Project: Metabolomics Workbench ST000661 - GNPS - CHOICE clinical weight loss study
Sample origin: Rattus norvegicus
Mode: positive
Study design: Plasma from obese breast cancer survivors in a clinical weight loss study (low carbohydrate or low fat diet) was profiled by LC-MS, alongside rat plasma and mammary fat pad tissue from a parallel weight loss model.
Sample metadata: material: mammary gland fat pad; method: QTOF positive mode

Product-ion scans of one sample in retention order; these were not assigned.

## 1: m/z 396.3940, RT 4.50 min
58.8903:38 59.0640:999 113.1483:50 149.0229:185 201.0460:33 338.3421:119 379.2104:77 396.3980:182

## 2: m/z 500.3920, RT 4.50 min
57.0764:42 109.1053:77 121.1032:61 125.0617:41 125.1359:42 133.1029:43 135.1159:32 139.0743:306 149.1353:102 159.1199:23 161.1313:106 179.1072:99 181.1234:50 221.1480:28 363.3321:248 379.3606:498 389.3487:146 389.3695:110 431.3535:173 440.3068:195 465.2850:60 500.3880:999

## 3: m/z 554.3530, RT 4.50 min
217.0180:999 217.0418:33 355.0685:77 360.3231:92 371.1049:151 494.2613:72 534.2933:37 554.3470:190

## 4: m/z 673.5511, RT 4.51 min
184.0741:999 195.0382:144 335.0515:46 560.5185:233 655.3423:43 655.4128:64 655.4471:85 655.4724:43

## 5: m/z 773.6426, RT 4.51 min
184.0732:407 185.0775:79 376.2883:120 436.3114:999 436.3518:71 533.3058:34 600.5309:59 614.4863:39 667.4097:122 685.4311:208 713.4949:42 755.5073:43 755.5341:45 755.5801:54 773.6407:740

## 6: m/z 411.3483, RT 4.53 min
109.1018:167 127.1116:42 217.0177:999 393.3724:40 411.3475:334

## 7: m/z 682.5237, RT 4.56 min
217.0179:15 227.1273:75 229.1430:18 263.2403:14 277.2159:26 337.2728:163 339.2884:22 351.2530:113 383.2402:17 435.3444:63 491.3702:129 493.3861:40 507.3693:40 515.4083:81 531.4066:23 547.4009:50 613.4826:237 629.4784:23 631.4915:143 647.4859:55 680.3672:15 682.5249:999

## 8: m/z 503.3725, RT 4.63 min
137.0600:39 163.1472:26 167.0679:24 177.0878:27 191.1083:37 195.0374:134 281.0524:56 289.2853:46 307.2993:132 326.9718:33 397.3445:27 401.3402:44 415.3604:48 425.3470:45 431.3463:45 441.3324:28 443.3545:148 461.3575:45 485.2857:22 485.3544:114 485.3906:29 503.3691:999

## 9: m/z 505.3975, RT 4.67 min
59.0642:73 137.0602:52 139.0766:27 151.0773:31 177.0947:35 207.1385:33 221.1512:43 305.2514:44 319.2341:50 319.2620:37 329.2480:27 333.2442:69 361.2805:59 385.3510:78 399.3587:61 403.3595:102 417.3723:216 427.3554:110 445.3669:245 447.3648:56 487.4235:39 505.3913:999

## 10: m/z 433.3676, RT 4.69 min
125.0580:45 155.0705:771 195.0359:232 321.0275:119 377.0824:103 415.3614:108 433.3664:999

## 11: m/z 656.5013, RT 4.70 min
109.1016:25 155.1048:26 215.1485:23 313.2733:45 383.2440:579 467.3749:773 527.1974:33 583.2569:89 591.3613:23 603.4509:31 638.4776:24 639.3159:237 656.5070:999

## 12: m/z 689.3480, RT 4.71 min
69.0467:162 135.0635:12 184.0777:19 281.0569:12 343.0170:7 432.0876:33 522.9512:32 621.3231:133 646.3234:18 671.1624:18 689.3499:999

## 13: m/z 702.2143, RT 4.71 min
73.0492:37 147.0661:38 207.0327:78 223.0639:242 266.9993:230 281.0518:325 297.0827:176 315.0925:54 341.0187:479 355.0711:999 371.1017:926 429.0894:705 445.1202:653 503.1083:32 519.1412:59 651.1430:35 667.1753:211 685.1810:32 702.2131:956

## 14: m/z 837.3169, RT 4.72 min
217.0181:267 643.2926:999 837.3214:999

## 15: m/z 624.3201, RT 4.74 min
223.0496:23 225.0562:35 271.2046:13 272.2073:14 279.1117:16 280.1182:24 281.1163:19 282.1219:12 335.1765:15 336.1808:26 337.1848:20 399.0742:13 429.0888:12 439.3301:13 455.1292:56 456.1306:45 510.2003:21 511.1902:130 512.1942:186 567.2583:48 568.2580:172 624.3194:999

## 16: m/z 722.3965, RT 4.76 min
101.0717:31 102.0935:54 102.1296:71 359.2561:59 433.1606:41 460.9466:33 509.1973:108 581.4879:85 621.3101:993 722.3999:999

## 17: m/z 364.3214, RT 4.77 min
79.0580:424 95.0878:232 121.1035:262 135.1136:415 189.1219:328 195.0327:166 203.1792:510 263.2006:193 329.2321:432 329.2973:649 347.2957:999

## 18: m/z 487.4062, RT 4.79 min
59.0632:59 149.0972:39 151.0739:66 157.1027:33 165.0904:331 175.0753:52 177.0901:151 189.0909:100 189.1262:34 191.1052:91 203.1070:318 205.1219:113 217.1228:81 231.1378:99 245.1533:82 427.0109:56 427.3582:999 445.3674:694 469.3315:58

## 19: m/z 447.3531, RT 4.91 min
137.0971:51 139.0395:61 165.0914:43 177.0914:245 181.0495:89 335.2237:34 359.2972:30 387.3615:191 401.3421:61 401.3801:76 411.3631:60 419.3629:109 429.3729:999

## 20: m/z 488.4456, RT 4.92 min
151.0786:39 165.0890:126 166.0924:120 178.0912:55 190.0971:35 203.1119:72 204.1087:32 205.1296:82 232.1413:58 375.2137:49 418.3704:39 427.3530:39 428.3581:534 428.3910:46 446.3752:481 447.2821:187 470.3661:999 488.4497:301

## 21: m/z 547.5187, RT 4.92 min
57.0729:33 119.0878:32 143.0891:26 163.0744:28 195.0387:31 196.0427:31 210.1845:747 227.2096:220 231.1350:56 371.3416:42 427.3556:245 445.3574:131 445.3822:31 465.3778:110 487.3620:299 506.3487:66 529.3968:34 529.4763:51 530.5081:51 547.5200:999

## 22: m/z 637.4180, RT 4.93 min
116.9679:105 134.9806:56 152.9897:36 195.0365:999 393.0784:38 525.1837:100 581.2409:413

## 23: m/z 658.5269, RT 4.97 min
116.9679:104 195.0357:999 196.0388:209 227.1290:31 313.2735:71 351.2540:42 411.3438:30 467.3724:50 491.4101:31 589.4835:110 658.5248:287

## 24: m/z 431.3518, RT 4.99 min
116.9677:293 134.9764:53 165.0903:32 167.0703:111 195.0353:733 221.1120:31 237.0826:999 385.3439:60 389.3414:76 403.3512:33 413.3369:48 431.3501:902

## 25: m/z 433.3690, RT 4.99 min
71.0892:63 85.1027:55 111.1186:34 116.9709:50 139.0751:26 149.0232:216 149.0554:40 151.0749:395 155.0712:119 167.0692:230 191.1092:45 195.0339:67 195.0405:65 219.1429:57 237.0821:59 239.0015:51 275.1646:100 289.1912:74 293.1725:28 293.1894:28 415.3530:39 433.3659:999

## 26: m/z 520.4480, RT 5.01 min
59.0631:198 147.0678:21 282.0536:87 444.3876:181 462.3964:148 503.3109:520 503.4167:77 520.4463:999

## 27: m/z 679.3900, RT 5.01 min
59.0643:54 217.0171:411 485.3610:999 679.3799:962

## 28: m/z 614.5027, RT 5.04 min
195.0358:206 196.0405:61 211.2054:68 243.2098:87 261.2246:203 277.2175:77 285.2430:439 317.2364:77 335.2596:268 351.2553:169 376.2592:90 439.3421:557 439.3749:113 439.3958:52 471.4162:54 479.3719:720 479.3958:175 545.4630:232 561.4511:88 561.7450:59 563.4715:426 614.4940:999

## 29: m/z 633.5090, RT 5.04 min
151.1089:34 277.2180:78 339.2918:201 351.2578:224 431.0979:26 517.4437:70 615.4962:770 633.5121:999

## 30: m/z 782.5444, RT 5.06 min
184.0723:69 361.2728:8 375.2493:15 390.2811:16 437.3242:16 464.3187:8 491.2908:10 516.2711:15 544.3490:12 597.4940:75 607.4078:10 623.5028:21 638.4622:8 641.5162:103 678.4963:8 697.5329:8 731.5368:9 746.5087:16 747.5515:19 764.5408:138 765.5391:18 782.5516:999

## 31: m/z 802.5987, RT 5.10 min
184.0728:171 608.4652:59 617.5137:20 784.5856:519 802.5897:999

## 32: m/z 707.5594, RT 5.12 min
59.0631:47 59.0743:11 184.0743:109 293.2097:20 313.2755:13 383.2459:42 409.2575:23 410.2639:27 424.3161:9 451.2720:9 467.3714:7 493.3795:17 493.3941:42 535.3830:13 535.4033:15 595.4053:18 630.4768:47 661.4747:8 672.4765:8 689.5236:17 689.5587:11 707.5597:999

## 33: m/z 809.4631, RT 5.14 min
337.2725:65 338.2738:41 455.1930:42 549.4869:30 615.1865:72 623.5003:166 624.5068:999 809.4631:429

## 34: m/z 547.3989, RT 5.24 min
163.0758:166 165.0849:42 175.0837:57 177.0891:187 189.1470:119 203.1100:262 205.1189:155 210.1853:921 219.1370:64 227.2084:249 231.1422:33 232.9859:33 399.3677:259 427.0172:201 427.3585:999 445.3522:114 445.3757:678 445.3933:137 487.3120:191 487.3790:644 530.4881:697

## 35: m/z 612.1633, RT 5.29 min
207.0327:150 223.0635:310 267.0009:83 281.0513:999 297.0829:622 299.0622:140 355.0710:921 371.1023:81 373.0816:78 595.1406:198 612.1642:598

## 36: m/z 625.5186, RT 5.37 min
116.9680:73 195.0359:768 339.2893:176 431.3509:35 625.5195:999

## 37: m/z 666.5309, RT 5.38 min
133.1032:37 161.1323:34 259.2044:32 261.2213:32 263.2345:81 277.2177:46 293.2119:270 335.2581:137 337.2732:357 339.2888:223 351.2515:76 367.2477:154 491.3734:999 531.4048:622 549.4150:54 597.4910:151 613.4834:166 615.4989:726 631.4927:864 648.5233:69 649.5010:67 666.5298:947

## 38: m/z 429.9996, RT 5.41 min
137.0957:83 149.0957:141 163.1111:238 165.0906:999 166.0934:54 175.1103:90 177.0898:156 187.1105:49 189.1264:46 191.1062:178 201.1263:58 205.1224:183 215.1421:45 219.1375:128 233.1537:79 275.2000:67 289.2170:45 303.2334:50 373.3092:56 401.3433:96 411.3625:80 428.0200:52

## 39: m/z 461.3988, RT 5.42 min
85.1024:65 145.1029:106 165.0986:60 167.0875:61 177.0895:130 191.1425:65 193.1232:81 195.0337:65 195.0637:98 203.1819:67 359.2933:67 385.3541:230 401.3349:117 415.3621:286 419.3551:999 425.3415:97 429.3772:498 429.4045:73 433.3568:183 443.3549:136 443.3822:74 461.3947:814

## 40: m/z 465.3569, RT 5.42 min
165.0901:93 166.0630:94 166.0928:52 429.3734:47 430.3769:999 432.3599:598 465.3603:112

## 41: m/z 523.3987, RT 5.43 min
71.0868:46 166.0590:181 167.0677:242 402.3466:81 402.3592:149 431.3500:773 431.3846:112 432.3591:999 523.3953:168

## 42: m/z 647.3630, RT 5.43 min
187.0346:200 187.0463:37 217.0141:48 453.1002:35 453.3339:999 453.3629:57 647.3638:569

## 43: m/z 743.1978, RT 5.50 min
124.9987:115 184.0739:999 221.0984:37 281.0514:205 282.0510:58 283.0508:127 326.9709:67 355.0692:83 371.1014:131 415.0375:70 417.0400:97 429.0923:89 431.0877:76 503.1143:83 504.1147:248 505.1103:187 547.4819:52 599.5118:72 599.5236:36 727.1461:106 730.5487:129 743.1987:369

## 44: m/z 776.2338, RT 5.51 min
147.0654:21 207.0329:33 223.0634:113 266.9996:112 281.0515:280 297.0828:110 341.0191:258 355.0707:641 371.1019:693 389.1129:50 415.0371:45 429.0897:339 445.1207:373 503.1076:265 519.1395:96 741.1965:261 776.2332:999

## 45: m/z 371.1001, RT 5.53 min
73.0480:194 116.9680:563 134.9752:33 152.9882:47 159.0117:144 184.8550:63 192.8913:39 195.0363:999 248.9881:74 250.9670:187 250.9931:75 267.0001:712 268.9542:193 281.0511:93 285.0054:111 294.9995:129 310.9943:304 329.0110:326 353.0488:142 355.0690:841 371.0991:621

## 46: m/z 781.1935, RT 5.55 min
124.9976:25 184.0731:303 185.0719:27 282.0483:22 283.0471:24 343.0193:31 355.0728:37 356.0748:59 358.0631:22 358.0757:48 359.0663:32 373.1008:74 374.1058:50 375.0961:40 376.1021:25 419.0327:27 431.1150:70 432.0855:43 447.1110:22 449.1260:22 746.1895:43 781.2002:999

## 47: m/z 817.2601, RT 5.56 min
59.0643:110 265.2492:42 339.2913:154 602.5380:48 625.5213:773 817.2665:999

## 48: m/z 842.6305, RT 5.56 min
184.0732:383 337.2737:50 339.2900:999 389.3053:756 391.3189:64 493.3873:45 497.3859:56 515.3680:63 548.3955:54 629.5479:51 653.5367:114 653.5557:73 710.5943:46 754.5066:52 782.5669:327 791.6056:51 807.5438:49 807.5726:80 807.5962:53 808.5900:148 824.5810:586 825.5679:422

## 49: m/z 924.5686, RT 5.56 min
184.0724:123 730.5384:999 924.5657:299

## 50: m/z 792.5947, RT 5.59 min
184.0734:70 339.2897:999 601.5156:81 603.5296:79 631.4949:35 651.5365:49 757.5428:78 775.5530:238

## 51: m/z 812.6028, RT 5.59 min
184.0736:45 339.2909:44 340.2921:45 341.2989:37 625.5180:122 626.5224:200 627.5262:999 754.5391:96 794.5978:51

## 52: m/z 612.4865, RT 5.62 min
167.0709:120 177.0890:110 223.0941:115 281.0476:287 339.2902:102 355.0712:208 427.3625:122 445.3629:293 445.3737:92 455.3553:93 463.3781:999 473.3659:333 489.0549:122 491.3716:948 505.1002:99 534.4187:77 576.2665:80 594.5580:108 595.1205:81 610.6162:82 610.6332:205 612.4855:552

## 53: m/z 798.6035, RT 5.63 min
184.0749:233 293.2130:73 313.2732:70 327.2869:76 453.3574:80 471.3753:62 507.3640:66 525.3434:141 549.4854:85 589.4849:49 599.5041:508 601.5193:51 605.4698:103 605.4888:62 613.5187:999 626.5223:127 711.4301:63 763.5704:93 763.6047:76 780.5574:85 780.5930:92 781.5349:48

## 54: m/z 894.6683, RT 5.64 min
293.2142:82 341.3034:31 389.3038:49 521.3515:35 549.4151:57 643.4577:44 655.5671:999 675.5286:31 719.5051:47 894.6608:684

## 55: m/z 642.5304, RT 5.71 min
239.2353:32 243.2107:58 261.2214:158 277.2159:72 313.2744:562 335.2588:222 351.2542:157 467.3727:820 507.4042:999 573.4873:261 589.4807:138 591.4988:412 607.4896:52 624.5197:48 642.5312:450

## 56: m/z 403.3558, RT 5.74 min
85.1048:27 109.0656:45 111.0788:23 135.0785:75 137.0605:421 161.1295:27 163.1152:18 175.1458:19 207.1400:67 249.1778:23 263.1941:58 333.2734:66 385.3502:226 386.3719:113 403.3556:999

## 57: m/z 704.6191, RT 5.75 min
86.0987:34 125.0003:84 184.0738:999 184.8555:44 185.0759:394 686.5685:101 702.3485:64

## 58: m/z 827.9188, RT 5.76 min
184.0721:999 185.0758:59 493.3224:110 809.5965:768

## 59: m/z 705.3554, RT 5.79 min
125.0006:61 184.0736:999 185.0763:278 186.0776:76 686.5657:32

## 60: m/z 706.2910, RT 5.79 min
125.0005:58 184.0734:999 185.0760:335 186.0773:179

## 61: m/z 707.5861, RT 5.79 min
124.9994:35 184.0732:767 185.0771:230 186.0783:212 187.0806:57 707.5829:999

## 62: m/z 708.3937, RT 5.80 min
125.0026:56 184.0744:999 185.0777:384 186.0804:135 187.0802:52 377.2757:147

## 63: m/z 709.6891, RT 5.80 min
161.1322:49 184.0737:999 185.0759:369 186.0756:272 187.0790:68 379.2832:155 380.2885:126 382.3253:43 393.2650:113 409.2596:75 496.5140:49 502.4883:62 508.5078:62 526.5242:377 614.4848:82 632.5010:56 650.5149:800 650.5579:141 658.5278:154 674.4949:187 691.5284:58 707.3160:59
